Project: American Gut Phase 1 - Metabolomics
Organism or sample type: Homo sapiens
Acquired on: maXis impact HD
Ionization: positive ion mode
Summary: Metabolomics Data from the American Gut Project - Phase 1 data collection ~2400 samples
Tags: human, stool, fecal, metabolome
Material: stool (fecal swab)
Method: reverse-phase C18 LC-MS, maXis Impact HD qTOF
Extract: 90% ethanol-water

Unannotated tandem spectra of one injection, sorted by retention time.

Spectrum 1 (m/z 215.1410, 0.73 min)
    110.069;5
    138.058;7
    172.028;7
    178.094;7
    186.994;6
    189.068;10
    215.138;100

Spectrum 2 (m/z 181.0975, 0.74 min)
    84.961;8
    89.059;8
    113.963;5
    115.981;8
    119.048;10
    135.121;12
    136.077;6
    141.961;6
    147.046;6
    147.059;6
    149.040;8
    157.973;6
    163.087;13
    165.055;12
    167.054;9
    172.961;8
    181.098;100

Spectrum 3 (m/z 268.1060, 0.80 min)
    119.036;6
    120.995;6
    135.033;7
    136.062;100
    137.063;19
    149.025;9
    152.056;29
    153.061;9
    165.160;5
    181.102;7
    205.062;7
    212.871;6
    220.996;5
    232.047;5
    243.017;11

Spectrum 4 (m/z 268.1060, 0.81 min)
    85.022;4
    110.032;3
    121.065;4
    133.056;6
    136.061;100
    137.046;11
    137.064;6
    150.061;3
    151.087;4
    152.059;27
    152.106;5
    186.128;6
    206.125;6
    221.038;5
    222.032;4
    239.944;5
    243.043;3
    266.126;6

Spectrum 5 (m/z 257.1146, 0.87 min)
    89.063;7
    105.042;4
    108.040;6
    122.084;8
    125.072;13
    138.055;5
    149.027;5
    170.996;11
    171.062;12
    182.911;7
    185.906;5
    191.008;7
    195.113;6
    239.149;4
    240.081;5
    241.046;6
    257.113;100

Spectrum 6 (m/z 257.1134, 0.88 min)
    82.066;8
    109.039;4
    115.040;5
    125.070;5
    157.074;7
    162.051;7
    164.062;9
    215.111;6
    232.963;6
    238.003;6
    239.148;5
    240.085;6
    241.092;5
    248.077;7
    257.110;100

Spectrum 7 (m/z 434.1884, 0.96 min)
    111.055;6
    117.074;9
    157.098;5
    159.058;12
    169.097;9
    193.046;6
    201.074;7
    212.131;6
    225.175;6
    240.162;8
    272.140;6
    281.020;7
    340.796;6
    359.233;10
    373.032;7
    374.171;7
    418.164;6
    434.189;100

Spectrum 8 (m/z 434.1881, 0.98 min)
    127.090;7
    131.991;7
    169.093;13
    184.115;7
    193.052;8
    201.073;6
    216.102;8
    222.047;6
    245.092;11
    245.201;6
    254.108;9
    265.185;7
    272.103;9
    314.178;8
    322.814;7
    325.051;7
    355.055;7
    434.188;100

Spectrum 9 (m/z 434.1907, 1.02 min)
    120.080;11
    127.086;6
    140.124;6
    159.055;12
    181.129;6
    186.087;6
    201.070;9
    202.996;7
    235.060;8
    257.192;9
    266.064;6
    266.918;7
    271.061;6
    272.135;6
    301.174;6
    400.224;7
    406.197;7
    434.187;100

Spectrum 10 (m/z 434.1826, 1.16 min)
    116.007;42
    129.141;49
    152.094;46
    156.153;40
    169.099;100
    170.099;46
    180.121;38
    200.083;53
    218.096;38
    243.162;46
    264.133;46
    307.132;40
    309.002;60
    316.990;46
    319.202;58
    323.161;42
    341.079;49
    419.156;42

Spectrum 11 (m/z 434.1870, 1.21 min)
    112.038;4
    112.074;4
    139.091;4
    151.085;6
    155.025;5
    158.929;4
    159.059;5
    165.106;5
    169.100;6
    170.099;4
    201.071;7
    203.000;4
    209.092;5
    222.966;5
    307.137;4
    324.152;4
    392.176;9
    434.192;100

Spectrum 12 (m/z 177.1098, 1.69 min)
    84.961;62
    92.053;100
    106.993;58
    113.061;80
    114.970;48
    119.047;73
    130.960;80
    146.927;85
    149.045;55
    164.973;62
    167.021;40
    172.029;58

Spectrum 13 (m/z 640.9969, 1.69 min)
    291.059;20
    291.932;21
    341.924;17
    374.948;23
    390.026;22
    400.874;22
    420.030;19
    422.959;24
    448.046;16
    455.990;20
    490.814;18
    530.934;23
    542.001;18
    582.008;22
    601.958;36
    602.030;34
    603.026;20
    641.001;100

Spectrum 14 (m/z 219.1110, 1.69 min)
    84.045;9
    95.049;13
    116.033;11
    144.066;12
    162.093;19
    176.938;19
    182.124;10
    184.092;10
    196.987;10
    200.937;10
    202.105;36
    216.029;14
    217.103;100
    219.111;51

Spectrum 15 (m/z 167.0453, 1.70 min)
    84.958;43
    88.951;8
    102.972;22
    116.969;8
    125.986;11
    126.072;9
    127.973;7
    138.985;10
    139.988;6
    142.969;9
    143.993;28
    149.966;6
    162.008;12
    164.006;8
    167.045;100

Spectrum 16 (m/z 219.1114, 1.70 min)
    90.054;11
    154.946;13
    200.928;17
    202.126;20
    217.073;14
    217.104;100
    219.110;69

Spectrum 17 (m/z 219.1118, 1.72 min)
    90.054;7
    128.056;13
    158.084;11
    176.936;9
    180.017;7
    183.930;13
    194.942;12
    198.952;10
    200.952;11
    217.103;100

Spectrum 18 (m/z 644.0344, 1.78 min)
    292.956;30
    318.131;20
    351.950;19
    383.416;29
    390.796;20
    393.769;19
    403.200;22
    414.160;22
    435.989;28
    461.979;26
    500.015;23
    541.997;25
    582.000;23
    602.018;53
    603.021;30
    628.234;23
    641.005;100
    641.289;27

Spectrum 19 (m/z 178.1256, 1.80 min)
    84.959;19
    89.058;26
    91.055;27
    119.048;100
    126.017;32
    142.088;16
    150.010;24
    158.963;28
    159.968;19
    161.004;16
    167.028;29

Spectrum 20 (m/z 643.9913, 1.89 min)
    185.948;26
    245.946;32
    246.923;33
    247.026;38
    247.063;24
    297.841;24
    425.094;28
    451.443;37
    462.926;23
    501.953;23
    502.767;34
    562.025;31
    562.083;23
    562.394;30
    583.255;26
    603.005;27
    622.040;41
    640.994;100

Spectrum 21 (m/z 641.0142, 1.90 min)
    127.061;33
    229.918;25
    341.116;25
    346.910;30
    356.957;25
    363.046;25
    382.148;39
    397.005;30
    400.032;27
    457.008;35
    468.778;26
    537.978;30
    545.008;30
    547.045;25
    562.007;99
    582.022;24
    602.021;100
    634.527;26

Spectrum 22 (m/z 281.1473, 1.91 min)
    123.077;10
    136.076;14
    137.964;12
    138.101;8
    144.938;7
    151.121;15
    157.103;11
    163.087;8
    182.919;12
    187.096;11
    197.115;11
    205.090;9
    246.113;7
    255.022;11
    263.107;9
    264.025;7
    270.948;9
    281.149;100

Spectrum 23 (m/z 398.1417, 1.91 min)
    118.032;8
    133.051;10
    133.975;10
    147.060;23
    151.983;16
    191.045;7
    197.039;8
    243.936;8
    255.140;6
    268.076;100
    278.115;7
    282.017;6
    326.127;9
    327.921;9
    340.224;7
    372.263;7
    381.144;10
    382.122;7

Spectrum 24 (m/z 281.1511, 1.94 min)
    133.084;7
    136.086;5
    140.996;7
    149.034;10
    150.116;7
    151.015;7
    151.124;23
    193.009;5
    195.119;8
    197.022;7
    200.065;5
    203.027;8
    205.097;5
    211.077;5
    221.032;6
    274.900;10
    277.850;5
    281.151;100

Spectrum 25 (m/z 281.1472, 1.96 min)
    94.064;31
    97.030;31
    97.063;29
    111.117;23
    120.077;23
    132.944;31
    136.071;40
    150.116;36
    151.121;100
    183.116;26
    191.073;30
    191.117;25
    207.118;26
    210.970;43
    239.198;34
    263.140;32
    271.142;27

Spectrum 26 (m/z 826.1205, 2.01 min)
    146.060;8
    159.093;4
    188.071;22
    189.083;4
    205.094;9
    206.104;5
    302.952;5
    351.955;4
    393.966;5
    404.834;5
    477.984;7
    540.016;10
    621.944;4
    622.031;100
    623.022;5
    644.004;7
    658.256;5
    701.552;5

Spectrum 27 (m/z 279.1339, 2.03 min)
    91.085;9
    116.070;78
    117.074;9
    118.062;7
    119.048;8
    123.078;10
    136.076;100
    149.069;8
    166.102;14
    173.083;12
    175.084;7
    236.944;12
    239.114;11
    251.022;9
    260.122;9
    263.234;9
    274.910;7
    279.131;75

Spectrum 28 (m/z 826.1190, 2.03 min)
    146.061;3
    188.070;21
    205.098;26
    206.101;4
    540.003;3
    622.029;100
    623.038;11
    624.035;6

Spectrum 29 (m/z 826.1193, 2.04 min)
    146.059;5
    188.070;23
    205.097;29
    206.102;4
    477.986;3
    540.007;5
    622.029;100
    623.034;11

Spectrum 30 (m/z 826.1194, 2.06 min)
    188.071;19
    205.097;32
    206.100;5
    393.968;5
    475.993;3
    477.991;4
    540.000;5
    622.029;100
    623.035;19

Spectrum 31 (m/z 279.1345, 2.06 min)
    114.050;9
    116.069;63
    119.047;14
    120.078;9
    121.059;10
    134.059;8
    136.076;96
    137.084;9
    146.027;9
    147.042;7
    150.026;7
    218.054;9
    218.926;11
    219.111;9
    234.168;8
    252.912;11
    262.075;8
    279.136;100

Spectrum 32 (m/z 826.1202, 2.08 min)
    146.060;3
    188.070;22
    205.096;23
    206.105;3
    289.946;3
    540.005;5
    622.028;100
    623.034;16

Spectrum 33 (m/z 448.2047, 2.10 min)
    116.073;14
    159.057;24
    173.075;6
    183.113;7
    204.034;6
    205.102;7
    206.073;8
    215.046;6
    219.013;8
    237.179;5
    304.190;6
    323.157;5
    336.985;7
    405.993;6
    411.016;7
    430.210;5
    431.189;5
    448.205;100

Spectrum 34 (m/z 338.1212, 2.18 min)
    84.080;3
    125.089;3
    130.065;100
    131.067;19
    167.061;4
    176.071;5
    178.124;3
    188.069;8
    286.129;3
    291.076;6
    320.156;4
    322.119;4
    336.106;3
    336.148;8

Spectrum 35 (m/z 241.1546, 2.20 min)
    87.043;6
    89.060;100
    90.062;36
    91.057;7
    108.075;5
    133.083;64
    134.090;56
    136.094;5
    136.903;6
    152.099;8
    155.064;6
    178.929;6
    196.124;12
    222.119;6
    225.150;6
    229.096;9
    239.151;14
    241.152;7

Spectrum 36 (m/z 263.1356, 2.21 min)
    261.130;100
    263.137;37

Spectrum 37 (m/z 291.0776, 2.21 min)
    147.015;3
    171.110;3
    176.058;4
    181.043;3
    195.059;5
    205.097;3
    207.057;4
    219.128;3
    221.069;11
    221.979;4
    227.209;4
    228.139;3
    231.081;8
    233.068;6
    249.042;4
    262.909;6
    289.089;100

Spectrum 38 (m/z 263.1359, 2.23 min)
    261.130;100
    263.135;36

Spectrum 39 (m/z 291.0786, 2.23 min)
    151.032;4
    207.052;6
    210.119;3
    221.070;4
    231.081;9
    247.044;3
    247.087;3
    249.043;5
    289.089;100
    291.081;34

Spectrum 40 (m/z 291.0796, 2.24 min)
    130.075;3
    133.011;3
    195.049;4
    213.122;3
    220.779;4
    231.086;15
    289.089;100
    291.079;26

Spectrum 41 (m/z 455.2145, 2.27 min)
    116.068;43
    133.077;9
    154.051;7
    166.049;14
    167.080;8
    179.080;12
    195.075;85
    196.076;9
    223.071;91
    224.076;21
    232.151;7
    294.146;35
    322.097;7
    322.138;100
    323.135;7
    437.201;36
    438.197;17
    455.213;20

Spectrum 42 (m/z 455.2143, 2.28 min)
    116.073;11
    117.072;4
    120.043;4
    129.099;4
    150.004;4
    168.060;4
    195.077;56
    196.085;11
    223.072;100
    224.078;13
    278.157;4
    294.151;9
    322.140;45
    323.141;14
    377.839;5
    392.184;5
    412.207;5
    437.204;31

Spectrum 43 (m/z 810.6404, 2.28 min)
    128.068;28
    138.056;51
    139.057;15
    168.066;40
    170.082;85
    186.072;16
    188.091;100
    189.097;17
    200.056;23
    204.087;15
    218.064;37
    405.157;19
    421.144;29
    423.165;28
    425.158;10
    608.232;65
    609.223;17
    741.713;12

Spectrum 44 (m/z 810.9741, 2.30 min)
    126.057;11
    138.054;36
    139.058;9
    168.064;31
    170.081;46
    171.081;13
    188.093;100
    189.095;12
    204.086;7
    218.065;10
    236.076;10
    405.151;7
    421.147;15
    423.155;5
    457.349;5
    590.224;5
    608.228;47
    609.231;19

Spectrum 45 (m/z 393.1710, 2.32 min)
    141.072;6
    145.027;6
    177.051;6
    190.045;5
    229.161;8
    230.146;7
    235.122;7
    270.033;8
    276.143;5
    301.118;5
    338.051;5
    355.192;12
    373.182;8
    375.208;5
    383.064;6
    391.162;9
    391.207;15
    393.172;100

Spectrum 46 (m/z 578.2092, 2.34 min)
    103.038;10
    110.058;18
    127.040;30
    134.061;8
    145.051;27
    146.054;5
    152.072;23
    163.060;12
    201.070;5
    205.074;13
    271.082;11
    289.088;5
    307.100;10
    398.150;18
    416.154;23
    440.168;5
    560.200;13
    578.207;100

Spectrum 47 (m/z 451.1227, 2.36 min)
    195.072;20
    213.087;10
    223.066;7
    239.092;7
    242.120;8
    243.121;7
    247.022;12
    282.099;8
    290.149;8
    291.131;7
    322.153;8
    324.102;10
    331.172;8
    381.074;11
    433.181;7
    441.134;11
    449.133;9
    451.123;100

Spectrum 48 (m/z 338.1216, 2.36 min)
    81.032;14
    109.023;8
    119.011;9
    128.105;9
    129.995;9
    130.064;100
    131.063;10
    146.065;8
    152.073;10
    166.073;10
    176.078;19
    177.076;16
    193.089;9
    219.090;12
    254.177;14
    270.012;10
    296.113;10
    336.174;14

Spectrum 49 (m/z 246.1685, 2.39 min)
    85.027;40
    86.095;9
    97.067;4
    103.041;4
    109.068;5
    114.949;4
    121.094;5
    124.087;4
    135.066;4
    144.103;4
    148.002;4
    155.078;4
    157.029;4
    163.074;6
    187.096;24
    198.878;6
    208.151;4
    246.170;100

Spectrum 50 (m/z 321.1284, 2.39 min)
    157.909;3
    209.006;4
    223.061;3
    245.091;4
    261.131;3
    319.099;8
    319.137;100
    321.133;82

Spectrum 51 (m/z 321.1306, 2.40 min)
    261.130;7
    319.136;100
    321.132;17

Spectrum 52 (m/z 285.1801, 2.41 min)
    89.059;100
    90.063;15
    133.085;79
    134.089;19
    135.092;4
    177.113;32
    178.114;9
    195.121;4
    196.126;4
    239.148;4
    240.153;3
    283.175;45
    285.178;11

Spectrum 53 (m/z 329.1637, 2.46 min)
    87.044;4
    89.060;3
    103.039;100
    103.076;12
    104.040;6
    119.068;10
    133.082;4
    143.077;5
    147.065;11
    163.096;14
    191.092;28
    207.122;9
    209.102;10
    235.124;8
    265.127;69
    266.127;12
    311.133;58
    312.139;9

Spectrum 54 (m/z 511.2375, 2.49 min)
    129.101;9
    188.888;9
    190.076;9
    204.087;11
    227.105;9
    235.090;10
    274.127;9
    306.085;9
    337.033;11
    349.183;27
    360.063;10
    370.015;10
    429.171;19
    485.015;10
    493.199;9
    494.214;10
    509.167;100
    511.231;98

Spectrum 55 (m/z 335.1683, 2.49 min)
    86.058;6
    145.007;5
    160.117;4
    202.023;9
    205.103;4
    217.102;7
    225.109;6
    234.121;7
    251.120;4
    271.090;6
    275.116;21
    282.858;4
    298.103;4
    315.109;5
    316.074;4
    333.064;4
    333.116;100
    335.170;72

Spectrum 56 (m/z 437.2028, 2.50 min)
    116.070;24
    121.077;9
    124.077;9
    142.042;8
    166.051;11
    167.058;7
    170.065;7
    195.077;100
    196.090;7
    223.073;99
    272.160;8
    294.143;16
    322.138;90
    323.140;9
    389.006;8
    390.139;10
    433.105;7
    437.200;69

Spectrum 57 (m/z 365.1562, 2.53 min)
    115.087;2
    161.089;2
    174.089;2
    189.113;2
    197.133;2
    207.135;2
    218.972;2
    223.074;2
    227.113;2
    261.034;2
    276.111;2
    305.251;2
    320.128;2
    321.112;2
    342.038;2
    346.168;3
    363.163;42
    365.157;100

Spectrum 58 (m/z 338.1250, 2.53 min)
    130.065;100
    131.069;9
    133.092;5
    137.093;5
    176.067;25
    177.076;5
    182.106;5
    227.145;5
    234.127;4
    242.972;4
    283.179;5
    315.027;6
    320.125;4
    327.208;5
    333.034;26
    334.049;7
    335.038;5
    338.121;6

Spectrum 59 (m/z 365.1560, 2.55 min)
    305.156;15
    363.163;100
    365.157;64

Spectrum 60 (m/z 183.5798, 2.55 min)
    117.040;5
    119.005;11
    126.043;15
    135.047;5
    139.051;29
    145.015;14
    148.056;19
    161.065;100
    162.065;6
    163.029;18
    170.031;3
    181.037;8

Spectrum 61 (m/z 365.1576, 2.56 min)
    305.157;11
    363.163;100
    365.160;12

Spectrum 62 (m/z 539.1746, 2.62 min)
    113.067;2
    179.045;2
    231.158;2
    239.064;2
    243.087;7
    243.120;3
    265.111;3
    335.144;2
    377.146;14
    378.152;3
    392.125;2
    419.222;10
    420.135;2
    439.237;2
    455.121;2
    489.126;2
    523.254;6
    539.174;100

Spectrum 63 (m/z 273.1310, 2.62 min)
    93.073;9
    116.071;11
    120.042;12
    125.034;11
    158.065;9
    169.021;9
    170.092;8
    172.087;12
    181.099;7
    197.149;11
    207.173;10
    209.129;8
    209.970;9
    227.077;10
    233.119;8
    250.042;7
    269.855;8
    273.133;100

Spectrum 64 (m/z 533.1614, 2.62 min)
    97.029;6
    133.084;5
    199.130;6
    211.146;5
    290.116;6
    321.178;5
    371.110;6
    393.202;6
    437.235;100
    438.236;22
    451.223;35
    452.218;10
    453.198;9
    497.113;5
    497.782;5
    525.294;5
    531.178;5
    533.159;37

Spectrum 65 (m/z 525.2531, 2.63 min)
    89.057;2
    124.074;1
    133.083;2
    161.068;2
    162.092;1
    294.111;2
    393.179;2
    393.203;2
    394.218;2
    418.165;1
    429.228;3
    432.274;2
    437.235;5
    446.257;3
    508.246;1
    523.170;1
    523.230;4
    525.253;100

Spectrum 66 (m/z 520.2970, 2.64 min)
    89.059;39
    133.087;31
    177.116;13
    195.123;7
    216.141;6
    258.162;6
    327.019;7
    371.228;100
    372.237;21
    379.129;6
    437.239;14
    438.243;13
    463.030;7
    505.238;25
    506.234;7
    509.264;6
    517.191;6
    520.298;37

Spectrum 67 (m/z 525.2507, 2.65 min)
    136.021;4
    152.081;4
    177.115;4
    191.081;4
    213.080;5
    217.099;5
    233.072;4
    277.100;7
    311.127;5
    363.164;4
    409.173;12
    425.154;6
    431.156;4
    437.231;9
    449.669;5
    506.253;7
    523.235;6
    525.252;100

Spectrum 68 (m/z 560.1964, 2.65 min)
    97.024;11
    109.026;28
    127.039;20
    152.069;15
    172.076;15
    187.055;15
    200.070;12
    229.076;18
    233.051;10
    271.084;23
    336.150;12
    366.026;10
    378.726;10
    387.148;10
    434.137;11
    506.169;11
    542.175;13
    560.198;100

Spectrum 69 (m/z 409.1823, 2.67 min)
    349.183;10
    350.187;3
    407.189;100
    409.184;54

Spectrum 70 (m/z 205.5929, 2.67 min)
    119.000;3
    126.045;7
    135.051;4
    139.053;24
    145.018;17
    147.050;6
    148.059;15
    152.057;5
    161.065;85
    163.031;12
    164.029;4
    179.026;3
    181.037;14
    183.079;100
    184.084;5
    189.039;3

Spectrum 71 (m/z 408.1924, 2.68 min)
    349.183;57
    350.185;11
    408.192;100

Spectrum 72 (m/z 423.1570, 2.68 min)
    145.019;4
    181.042;4
    207.055;7
    233.069;6
    251.080;6
    265.098;5
    291.111;3
    305.154;3
    321.124;8
    335.130;4
    363.164;22
    364.167;6
    421.170;94
    423.158;100

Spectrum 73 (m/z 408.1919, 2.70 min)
    349.184;46
    350.187;9
    408.192;100

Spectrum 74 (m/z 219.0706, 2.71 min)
    109.104;3
    132.040;2
    132.988;3
    139.052;2
    146.040;6
    147.043;2
    148.054;3
    151.025;2
    155.051;3
    159.033;2
    159.050;2
    161.065;4
    163.024;4
    164.061;2
    168.054;17
    182.065;3
    190.067;41
    219.069;100
